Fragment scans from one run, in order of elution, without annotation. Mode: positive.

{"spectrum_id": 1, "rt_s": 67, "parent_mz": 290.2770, "mz_values": [88.079,242.255,118.091,243.259,89.083], "intensity_values": [100,84,12,12,5]}

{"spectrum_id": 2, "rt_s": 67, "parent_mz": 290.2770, "mz_values": [88.080,242.255,243.260,118.090,89.081,272.267], "intensity_values": [100,78,10,9,5,5]}

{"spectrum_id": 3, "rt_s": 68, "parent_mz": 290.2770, "mz_values": [88.080,242.255,118.091,243.256,89.082,290.274], "intensity_values": [100,73,11,10,6,5]}

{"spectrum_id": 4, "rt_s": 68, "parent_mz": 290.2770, "mz_values": [88.079,242.256,118.091,243.258,130.068,272.264], "intensity_values": [100,83,30,14,8,7]}

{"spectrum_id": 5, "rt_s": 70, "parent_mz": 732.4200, "mz_values": [136.080,115.091,226.125,102.059,84.049,70.069,247.116,249.166,231.105,389.191,141.108,86.100,268.273,91.058,198.129,119.054,203.105,246.131,254.255,235.151,227.128,278.158,137.082,101.075,169.103,260.146,202.091,243.118], "intensity_values": [100,97,63,36,33,31,11,10,9,9,9,9,9,9,8,7,7,7,7,7,6,6,6,5,5,5,5,5]}

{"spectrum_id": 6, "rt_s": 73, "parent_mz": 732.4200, "mz_values": [136.081,115.091,226.127,70.071,84.048,102.057,86.101,119.052,249.168,260.141,389.196,247.113,137.083,298.160,620.322,141.107,254.257,235.150,198.131,231.109,661.432,199.121,91.059,213.097,326.159,85.029,181.107,275.113], "intensity_values": [100,78,50,33,28,18,18,13,12,12,12,12,11,11,11,10,10,8,8,8,7,6,6,6,6,6,6,6]}

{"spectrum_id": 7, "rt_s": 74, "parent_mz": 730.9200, "mz_values": [136.081,115.091,226.129,70.069,84.049,102.059,86.100,247.115,249.166,231.107,344.164,326.154,91.060,260.150,243.116,268.273,244.137,141.108,208.117,254.255,278.160,620.320,246.138,523.290,213.098,198.130,398.298,298.163], "intensity_values": [100,68,63,43,34,33,26,24,19,14,13,12,11,11,10,9,9,8,8,8,8,7,7,7,7,6,6,6]}

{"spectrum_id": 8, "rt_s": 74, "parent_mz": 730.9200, "mz_values": [136.081,115.091,102.058,226.125,70.069,84.049,86.102,249.165,620.327,198.128,203.106,91.058,141.108,246.132,119.054,247.118,231.107,268.271,124.116,278.156,86.094,344.188,621.317,326.153,241.094,260.153,675.443,137.086], "intensity_values": [100,75,51,48,47,28,19,15,14,13,12,11,11,9,9,9,9,9,8,8,7,7,7,7,7,7,6,6]}

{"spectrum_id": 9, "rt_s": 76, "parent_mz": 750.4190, "mz_values": [115.091,84.048,102.059,136.081,567.302,454.217,226.125,70.069,268.273,730.370,731.363,568.309,383.182,91.061,86.098,715.350,202.088,496.280,249.169,529.260,137.083,640.291,684.309,291.147,208.107,455.212,543.759,247.114], "intensity_values": [100,61,61,39,31,29,25,24,15,14,9,9,7,7,7,6,6,6,6,6,6,6,6,6,5,5,5,5]}

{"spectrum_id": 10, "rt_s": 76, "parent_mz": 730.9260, "mz_values": [115.091,136.081,226.128,70.070,84.049,102.059,86.101,249.167,268.268,326.154,203.109,620.318,208.115,246.131,137.078,247.116,523.271,141.105,389.192,231.103,124.118,233.135,431.206,220.109,91.060,264.139,536.965,508.223], "intensity_values": [100,99,77,39,35,26,26,24,19,18,17,16,15,13,12,12,12,12,12,11,11,11,10,10,10,9,8,8]}

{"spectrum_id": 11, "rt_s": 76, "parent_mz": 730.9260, "mz_values": [136.081,115.092,226.125,70.069,102.059,84.048,86.101,260.141,198.134,298.160,91.060,344.172,247.118,243.120,231.106,238.128,181.102,246.127,268.267,620.321,523.271,116.093,119.052,137.074,121.103,141.105,388.198,490.235], "intensity_values": [100,73,53,49,46,33,19,14,13,13,13,13,12,12,12,11,11,11,11,11,11,10,9,8,8,8,8,8]}

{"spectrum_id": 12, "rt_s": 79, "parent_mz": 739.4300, "mz_values": [136.081,115.091,226.126,102.059,84.049,70.069,249.167,86.100,268.271,247.118,231.104,91.059,675.448,141.107,389.195,198.130,203.109,620.323,119.054,202.094,246.133,412.231,523.267,233.136,137.083,101.075,227.127,260.148], "intensity_values": [100,94,68,42,36,34,25,21,18,14,13,10,10,10,9,9,8,8,7,7,7,6,6,6,6,6,6,5]}

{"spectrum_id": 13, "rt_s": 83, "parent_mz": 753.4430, "mz_values": [115.092,226.126,136.080,102.059,84.048,70.069,249.168,198.131,268.272,620.327,247.118,86.101,389.194,246.133,231.105,523.267,169.140,203.108,227.130,124.115,137.084,264.142,260.146,344.166,181.101,202.094,129.107,412.233], "intensity_values": [100,69,67,35,35,26,19,15,14,13,13,13,12,11,10,8,8,7,7,7,7,6,6,6,6,6,6,6]}

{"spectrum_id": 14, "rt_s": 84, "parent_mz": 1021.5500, "mz_values": [184.211,136.081,327.272,278.120,340.270,441.316,396.296,285.263,492.328,493.321,309.262,209.197,250.124,378.287,217.089,986.512,1004.526,202.089,969.479,261.094,233.100,240.239,987.507,320.133,275.111,330.119,331.135,157.064], "intensity_values": [100,54,41,32,31,26,25,25,22,20,20,19,17,16,16,16,16,15,15,15,14,14,14,14,14,13,13,13]}

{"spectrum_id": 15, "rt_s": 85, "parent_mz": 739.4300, "mz_values": [136.080,115.091,226.125,70.069,84.048,102.060,249.166,247.117,246.133,86.099,169.107,198.132,141.108,302.143,231.104,101.075,137.084,389.193,203.113,620.321,268.274,91.057,344.173,140.071,119.051,181.106,412.236,202.092], "intensity_values": [100,80,69,38,34,26,20,18,13,11,11,11,11,10,10,10,8,8,8,8,8,7,7,7,7,7,7,7]}

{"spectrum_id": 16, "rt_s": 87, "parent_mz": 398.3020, "mz_values": [84.082,97.104,130.089,91.064,145.107,181.110,285.195,119.091,95.089,171.051,241.945,267.921,115.059,95.059,128.066,182.157,84.051,153.073,250.122,135.087,178.085,156.099,388.219,130.076,136.052,172.121,203.095,277.047], "intensity_values": [100,75,68,57,57,51,42,41,40,37,37,37,36,35,35,35,33,33,33,32,32,31,31,30,30,30,30,30]}

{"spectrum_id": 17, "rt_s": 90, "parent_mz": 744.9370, "mz_values": [115.091,226.127,136.080,70.069,102.059,249.164,84.049,268.273,247.115,86.100,116.074,523.271,389.188,91.060,231.104,203.108,198.129,202.095,246.132,412.236,181.102,269.279,185.101,326.152,739.143,244.126,119.052,675.448], "intensity_values": [100,80,74,44,36,33,30,21,21,16,15,15,13,12,11,10,9,9,9,9,9,8,7,7,7,7,7,7]}

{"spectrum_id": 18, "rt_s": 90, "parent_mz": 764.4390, "mz_values": [115.091,102.059,84.048,136.081,70.069,595.332,268.270,482.250,226.127,496.261,596.335,86.100,534.359,119.052,671.852,198.132,97.078,758.411,727.356,713.336,219.115,738.325,202.101,129.069,534.385,251.238], "intensity_values": [100,79,67,43,39,35,33,32,28,21,18,18,16,15,10,9,9,8,8,7,7,7,7,7,7,6]}

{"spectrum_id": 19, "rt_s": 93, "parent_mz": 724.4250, "mz_values": [136.080,115.091,226.126,84.049,102.059,70.069,249.168,247.114,86.101,231.107,389.193,620.320,645.438,91.058,260.147,243.123,344.168,227.126,202.093,274.126,368.288,198.131,203.108,278.161,523.265,141.106,246.133,265.126], "intensity_values": [100,83,44,34,32,30,21,16,15,13,12,10,8,8,8,7,7,7,6,6,6,6,6,5,5,5,5,5]}

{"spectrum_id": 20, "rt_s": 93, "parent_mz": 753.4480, "mz_values": [115.091,136.081,226.127,70.069,84.048,102.060,249.168,247.115,198.131,231.105,86.101,268.272,203.109,620.322,169.139,264.143,389.195,523.264,227.131,675.449,412.237,91.058,101.075,84.083,246.133,344.169,621.327,202.094], "intensity_values": [100,86,76,40,39,39,24,20,19,18,15,15,14,13,11,10,9,9,9,7,7,7,7,7,7,6,6,6]}

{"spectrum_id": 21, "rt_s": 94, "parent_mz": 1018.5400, "mz_values": [198.228,136.081,341.289,506.341,410.309,299.277,199.080,254.252,507.344,278.123,983.493,392.299,275.109,286.109,354.278,482.312,1000.519,250.124,330.115,323.279,982.517,337.256,261.090,705.396,358.112,224.241,965.467,281.265], "intensity_values": [100,47,26,22,21,19,18,16,14,13,13,13,13,13,13,12,12,12,11,11,11,10,10,10,10,9,9,9]}

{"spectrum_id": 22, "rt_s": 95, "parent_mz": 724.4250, "mz_values": [115.091,136.081,226.126,70.069,102.058,84.048,249.165,86.100,119.054,246.134,141.106,247.116,368.286,231.106,198.128,278.158,91.058,264.144,389.193,627.429,645.432,203.110,101.075,213.084,181.101,233.138,169.102,344.171], "intensity_values": [100,97,61,37,35,34,23,19,14,13,13,13,12,12,11,10,9,8,8,8,8,8,7,7,7,6,6,6]}

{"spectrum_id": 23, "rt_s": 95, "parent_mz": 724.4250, "mz_values": [136.080,115.091,226.125,102.059,84.049,70.069,86.100,141.106,231.104,249.166,198.131,91.058,389.190,203.108,344.172,233.136,119.052,523.270,620.320,246.135,302.143,137.078,260.145,250.171,201.093,412.233,181.107,227.135], "intensity_values": [100,77,61,47,35,30,14,13,11,11,11,11,10,10,9,9,8,8,7,7,6,6,6,6,6,6,5,5]}

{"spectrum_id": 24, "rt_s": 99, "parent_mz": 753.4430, "mz_values": [136.080,115.091,226.125,102.059,70.068,84.048,198.130,268.271,249.168,86.100,247.116,203.109,116.075,620.321,231.106,169.138,389.190,137.082,412.235,202.092,269.276,326.162,274.127,116.095,621.323,278.154,344.172,91.059], "intensity_values": [100,95,83,38,35,30,26,24,21,21,16,15,13,13,12,12,11,9,9,8,7,7,7,6,6,6,6,6]}

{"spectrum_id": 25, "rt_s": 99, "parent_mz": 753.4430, "mz_values": [115.091,136.080,226.126,70.069,102.059,84.048,268.271,198.129,249.166,86.100,247.115,227.130,389.194,169.139,620.327,260.146,181.104,231.104,246.130,203.108,124.117,119.053,91.059,412.235,376.156,621.327,233.138,250.170], "intensity_values": [100,90,79,38,34,31,26,23,19,17,16,13,13,12,11,11,11,11,11,11,11,10,9,8,7,7,7,7]}

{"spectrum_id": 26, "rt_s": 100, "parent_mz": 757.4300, "mz_values": [115.091,102.059,84.049,136.082,226.124,567.299,454.214,70.069,282.287,730.378,86.100,389.185,684.315,91.062,543.259,496.251,552.763,249.165,291.145,283.290,529.264,119.052,209.097,198.130,182.128,583.263,137.083,502.237], "intensity_values": [100,75,63,43,29,29,23,23,21,12,10,9,9,9,8,8,7,7,7,7,6,6,6,6,5,5,5,5]}

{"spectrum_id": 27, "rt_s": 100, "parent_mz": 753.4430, "mz_values": [115.091,226.124,136.081,84.049,268.273,102.059,70.069,249.167,86.101,198.130,169.140,203.106,620.321,246.132,389.192,231.104,250.171,264.143,202.095,274.123,247.114,269.274,124.117,119.055,523.260,243.118,260.144,153.107], "intensity_values": [100,78,75,35,35,33,28,20,20,15,14,14,12,11,11,11,11,10,9,9,9,8,8,7,7,7,7,7]}

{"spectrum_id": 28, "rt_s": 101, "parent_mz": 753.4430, "mz_values": [115.091,136.080,226.126,70.069,102.059,84.048,268.271,249.168,86.100,198.132,620.326,247.117,231.109,389.190,169.141,265.131,260.142,523.273,116.076,246.132,181.101,124.116,119.054,274.123,203.113,603.310,137.085,282.286], "intensity_values": [100,88,87,38,37,33,22,22,19,18,18,17,12,10,9,8,8,8,8,8,7,7,7,7,7,6,6,6]}

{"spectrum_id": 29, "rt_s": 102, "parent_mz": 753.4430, "mz_values": [136.081,226.127,115.091,249.168,102.058,70.069,84.048,86.099,268.271,247.114,231.105,198.131,246.131,389.189,620.319,91.059,169.141,119.052,264.143,203.108,274.131,260.148,523.274,101.075,412.235,208.115,124.116,227.128], "intensity_values": [100,99,84,45,43,42,34,28,23,22,18,17,14,14,14,14,13,10,10,9,8,8,8,8,7,7,7,7]}

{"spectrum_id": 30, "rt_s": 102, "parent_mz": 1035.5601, "mz_values": [198.228,136.081,278.120,341.288,354.289,455.333,392.302,299.278,506.348,437.320,275.109,217.086,507.339,410.311,1018.549,171.085,184.210,254.254,1000.534,365.156,250.128,261.097,982.495,347.144,449.174,233.098,476.189,337.258], "intensity_values": [100,40,23,20,18,16,15,15,14,12,12,12,11,11,11,11,11,10,9,9,9,9,9,9,9,9,9,8]}
